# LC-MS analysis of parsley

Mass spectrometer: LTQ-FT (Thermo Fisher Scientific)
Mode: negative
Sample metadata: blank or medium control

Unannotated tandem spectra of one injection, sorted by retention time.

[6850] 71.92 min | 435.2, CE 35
262.9 14
277.1 11
285.3 29
297.2 12
305.3 16
321.3 39
335.3 11
337.1 18
339.1 17
344.0 14
344.8 33
345.8 22
353.2 74
355.3 14
388.8 50
389.5 73
392.0 14
396.4 14
399.3 100
400.1 29
416.9 52
418.2 33

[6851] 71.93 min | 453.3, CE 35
200.9 5
407.4 100
435.0 4

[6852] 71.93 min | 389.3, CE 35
215.1 5
259.2 4
289.3 4
293.0 6
303.2 5
329.0 4
343.3 15
353.3 8
355.3 4
371.3 100
372.4 15
373.4 12

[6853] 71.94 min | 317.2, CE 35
299.3 100

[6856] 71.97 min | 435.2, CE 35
231.1 14
253.0 19
277.5 14
321.4 21
335.5 15
337.6 13
353.2 59
354.9 20
361.6 12
363.4 19
371.2 36
372.3 14
376.0 12
381.0 10
389.0 100
391.0 26
398.3 9
399.2 33
414.9 9
417.4 56
418.3 33
432.9 8

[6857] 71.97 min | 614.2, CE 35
294.2 9
299.2 5
333.2 12
352.3 12
513.0 9
521.2 8
522.2 19
542.2 9
547.0 5
568.2 65
569.1 23
570.2 23
578.2 17
585.2 4
594.1 10
596.2 100
596.8 16
599.0 34
605.7 29
614.0 30

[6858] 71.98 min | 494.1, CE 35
448.0 4
455.3 17
456.2 100
457.3 51
458.2 66
476.3 7

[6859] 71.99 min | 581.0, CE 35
247.1 12
281.1 25
330.9 24
381.0 24
484.3 30
485.4 45
491.4 12
493.6 14
495.2 9
504.5 12
510.9 14
512.1 11
534.2 18
535.3 15
536.2 23
537.2 44
541.1 13
543.2 9
544.2 100
545.4 12
546.0 14
562.6 42

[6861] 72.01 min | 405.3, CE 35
341.3 28
359.3 100
387.4 14

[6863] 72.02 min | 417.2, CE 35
174.9 5
231.2 5
269.2 4
277.2 8
327.4 10
333.3 5
335.2 16
339.4 7
341.3 11
345.3 8
349.1 4
353.2 100
369.4 6
370.7 24
371.4 74
373.3 19
381.3 15
399.0 60
400.8 5
411.6 9

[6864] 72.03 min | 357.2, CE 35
201.1 5
229.1 6
257.2 5
271.4 4
311.2 5
313.2 4
321.3 5
323.2 14
339.2 100
341.3 21

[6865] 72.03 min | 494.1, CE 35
447.4 9
448.1 5
455.4 44
456.3 100
457.3 69
458.3 74
475.5 8
485.9 6
493.9 4

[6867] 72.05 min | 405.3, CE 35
341.4 29
359.3 100
387.4 12

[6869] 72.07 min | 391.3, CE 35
327.3 15
337.4 11
345.3 100
347.2 5
355.4 12
373.1 9
374.2 5

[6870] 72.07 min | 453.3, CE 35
407.4 100
417.5 4
435.1 8

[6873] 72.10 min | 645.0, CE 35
581.1 100

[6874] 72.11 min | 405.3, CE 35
341.3 28
359.2 100
387.4 11

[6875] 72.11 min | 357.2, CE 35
311.2 14
315.3 5
321.2 4
323.2 12
339.3 100
341.3 16

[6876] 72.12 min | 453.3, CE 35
200.7 7
407.4 100

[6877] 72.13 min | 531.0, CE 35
169.1 14
202.1 23
202.9 19
219.0 20
277.0 15
293.0 24
331.2 39
380.0 19
410.4 13
434.3 66
467.2 14
469.1 12
479.2 14
485.0 22
486.1 100
487.3 30
493.2 21
494.3 76
495.3 46
496.3 21
512.6 22
513.2 12

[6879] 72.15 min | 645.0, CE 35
581.2 100

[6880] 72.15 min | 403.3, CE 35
289.3 5
307.0 6
309.0 4
321.5 7
339.3 75
341.3 8
343.3 5
357.2 100
362.6 4
364.3 4
367.1 7
384.7 4
385.3 42
387.3 12
395.1 4
397.2 5

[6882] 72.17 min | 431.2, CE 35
265.5 30
281.1 32
288.9 21
340.4 22
341.5 33
343.1 13
347.2 12
362.8 24
367.0 29
384.7 83
385.4 45
386.8 34
389.6 40
391.1 14
393.7 23
394.3 18
395.3 100
396.4 22
411.4 23
412.2 45
413.1 74
415.5 13

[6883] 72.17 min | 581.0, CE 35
168.8 22
204.0 21
221.9 66
224.0 18
230.0 18
281.2 26
331.1 100
381.1 40
431.0 29
483.8 94
485.2 33
518.3 28
527.6 38
534.1 32
535.1 55
536.5 67
542.4 36
544.7 16
549.0 16
560.7 46
562.6 45
563.6 33

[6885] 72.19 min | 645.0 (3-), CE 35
581.1 100

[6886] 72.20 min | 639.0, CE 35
381.0 8
531.1 100
620.6 6

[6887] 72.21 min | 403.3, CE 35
246.9 7
289.5 4
311.3 6
332.2 5
336.0 4
339.2 54
357.2 100
365.2 5
367.3 6
383.1 8
385.1 26
386.1 4
395.2 4

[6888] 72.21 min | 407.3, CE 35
293.1 6
311.0 29
312.0 6
329.4 6
343.3 18
361.3 26
389.3 100

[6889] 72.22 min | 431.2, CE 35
210.0 19
228.8 19
241.3 19
261.3 18
289.4 28
310.4 20
335.3 27
336.8 21
340.0 24
342.5 30
363.2 51
367.6 85
369.7 62
384.8 92
385.4 62
387.5 41
393.3 23
394.3 39
395.1 65
411.2 47
413.2 100
417.1 21

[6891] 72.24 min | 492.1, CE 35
445.3 13
454.2 48
455.4 42
456.4 100
